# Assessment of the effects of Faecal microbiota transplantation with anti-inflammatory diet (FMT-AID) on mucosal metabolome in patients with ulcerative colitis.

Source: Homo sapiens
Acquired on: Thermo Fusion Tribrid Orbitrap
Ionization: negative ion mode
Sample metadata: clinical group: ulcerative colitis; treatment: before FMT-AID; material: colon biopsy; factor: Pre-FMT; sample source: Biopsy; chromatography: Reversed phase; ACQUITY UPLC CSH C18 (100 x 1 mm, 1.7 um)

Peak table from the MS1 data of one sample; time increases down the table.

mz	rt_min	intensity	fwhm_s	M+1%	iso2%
344.183	5.94	1.7e4	9	-	-
169.098	5.94	1.5e4	11	-	-
446.134	5.94	1.4e4	7	-	-
459.210	5.94	1.2e4	25	-	-
215.922	5.94	8.6e3	27	-	-
333.544	5.94	8.1e3	20	-	-
374.147	5.94	7.5e3	7	-	-
73.970	5.94	6.9e3	53	-	-
470.226	5.94	6.1e3	25	-	-
91.013	5.97	4.7e4	20	-	-
515.284	5.97	3.5e4	11	-	-
298.177	5.97	2.8e4	11	-	-
575.305	5.97	1.7e4	7	-	-
316.188	5.97	1.4e4	7	-	-
356.147	5.97	1.2e4	11	-	-
270.006	5.97	1.1e4	23	-	-
369.178	5.97	1.1e4	7	-	-
522.185	5.97	1.1e4	7	-	-
379.162	5.97	1.1e4	7	-	-
155.035	5.97	9.4e3	172	-	-
541.299	5.97	9.4e3	7	-	-
116.942	5.97	8.5e3	46	-	-
113.061	5.97	7.7e3	16	-	-
327.859	5.97	7.1e3	11	-	-
182.046	6.00	6.0e4	9	-	-
343.083	6.00	2.7e4	9	-	-
349.100	6.00	2.3e4	9	-	-
472.242	6.00	2.1e4	21	-	-
250.033	6.00	2.0e4	7	-	-
458.226	6.00	1.8e4	12	-	-
241.120	6.00	1.7e4	7	-	-
324.193	6.00	1.6e4	12	-	-
601.336	6.00	1.5e4	12	-	-
336.120	6.00	1.4e4	7	-	-
286.996	6.00	9.1e3	30	-	-
358.047	6.00	8.9e3	7	-	-
344.040	6.00	6.5e3	9	-	-
328.152	6.03	2.9e4	12	-	-
413.204	6.03	1.8e4	14	-	-
527.213	6.03	1.5e4	11	-	-
